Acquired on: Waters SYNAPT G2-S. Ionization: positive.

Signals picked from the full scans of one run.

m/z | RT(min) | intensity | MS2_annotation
144.993 | 0.53 | 6.6e3 |
129.015 | 0.59 | 8.5e3 |
109.077 | 0.59 | 5.7e3 |
274.952 | 0.59 | 5.3e3 |
110.072 | 0.59 | 4.4e3 |
130.087 | 0.59 | 4.0e3 |
171.096 | 0.59 | 3.8e3 |
114.067 | 0.67 | 4.5e5 |
160.097 | 0.67 | 9.4e4 |
141.066 | 0.67 | 4.6e4 |
118.087 | 0.67 | 7.1e3 |
144.103 | 0.73 | 1.7e6 |
212.103 | 0.73 | 3.3e4 |
365.105 | 0.73 | 1.9e4 |
124.087 | 0.73 | 9.3e3 |
171.077 | 0.73 | 9.3e3 |
164.921 | 0.73 | 7.1e3 |
314.085 | 0.73 | 6.6e3 |
110.060 | 0.73 | 6.5e3 |
185.042 | 0.73 | 5.0e3 |
203.052 | 0.73 | 4.1e3 |
229.155 | 0.79 | 2.2e6 |
153.066 | 0.79 | 1.3e5 |
136.040 | 0.79 | 4.4e4 |
182.081 | 0.79 | 3.1e4 |
142.087 | 0.79 | 2.9e4 |
137.046 | 0.79 | 2.6e4 |
146.082 | 0.79 | 2.6e4 |
144.066 | 0.79 | 2.1e4 |
100.076 | 0.79 | 1.3e4 |
124.076 | 0.79 | 1.1e4 |
126.055 | 0.79 | 9.7e3 |
116.071 | 0.79 | 9.4e3 |
220.119 | 0.79 | 9.4e3 |
128.071 | 0.79 | 9.2e3 |
168.065 | 0.79 | 8.2e3 |
231.097 | 0.79 | 7.5e3 |
130.050 | 0.79 | 7.2e3 |
126.092 | 0.79 | 6.8e3 |
125.071 | 0.79 | 6.1e3 |
158.093 | 0.79 | 6.1e3 |
158.129 | 0.79 | 5.3e3 |
112.051 | 0.79 | 5.3e3 |
114.055 | 0.79 | 5.3e3 |
269.074 | 0.79 | 4.9e3 |
123.055 | 0.79 | 4.9e3 |
169.061 | 0.79 | 4.8e3 |
166.086 | 0.79 | 4.4e3 |
187.058 | 0.79 | 4.3e3 |
156.077 | 0.79 | 4.0e3 |
227.103 | 0.79 | 3.5e3 |
183.076 | 0.79 | 3.5e3 |
345.063 | 0.79 | 3.2e3 |
140.071 | 0.79 | 3.2e3 |
198.076 | 0.79 | 3.2e3 |
172.097 | 0.79 | 3.2e3 |
170.081 | 0.79 | 3.1e3 |
215.016 | 0.87 | 7.1e4 |
367.150 | 0.93 | 3.1e4 |
236.998 | 0.93 | 1.2e4 |
393.982 | 0.93 | 8.0e3 |
201.956 | 0.93 | 7.1e3 |
389.131 | 0.93 | 3.9e3 |
247.108 | 0.93 | 3.4e3 |
139.003 | 1.01 | 8.8e3 |
199.108 | 1.01 | 4.1e3 |
344.059 | 1.07 | 2.5e4 |
136.076 | 1.07 | 2.4e4 |
123.045 | 1.07 | 1.5e4 |
165.055 | 1.07 | 1.5e4 |
146.082 | 1.07 | 1.4e4 |
119.050 | 1.07 | 1.4e4 |
182.082 | 1.07 | 1.2e4 |
160.109 | 1.07 | 1.1e4 |
247.129 | 1.07 | 6.3e3 |
127.039 | 1.07 | 4.3e3 |
325.053 | 1.07 | 3.6e3 |
258.061 | 1.07 | 3.2e3 |
216.033 | 1.15 | 1.8e4 |
262.038 | 1.15 | 1.6e4 | C9H12NO6S+
284.020 | 1.15 | 1.2e4 |
204.135 | 1.15 | 8.4e3 |
290.160 | 1.15 | 6.5e3 |
231.084 | 1.15 | 6.3e3 |
204.064 | 1.15 | 5.7e3 |
306.003 | 1.15 | 5.6e3 |
384.115 | 1.15 | 4.3e3 |
252.073 | 1.15 | 3.8e3 |
185.067 | 1.21 | 9.2e3 |
157.073 | 1.21 | 7.0e3 |
274.104 | 1.21 | 4.9e3 |
256.093 | 1.21 | 3.2e3 |
241.155 | 1.26 | 4.8e4 |
170.093 | 1.26 | 2.5e4 |
136.063 | 1.26 | 4.4e3 |
300.108 | 1.26 | 4.0e3 |
268.104 | 1.26 | 3.5e3 |
136.040 | 1.34 | 1.8e4 |
326.087 | 1.34 | 1.1e4 |
330.060 | 1.34 | 5.1e3 |
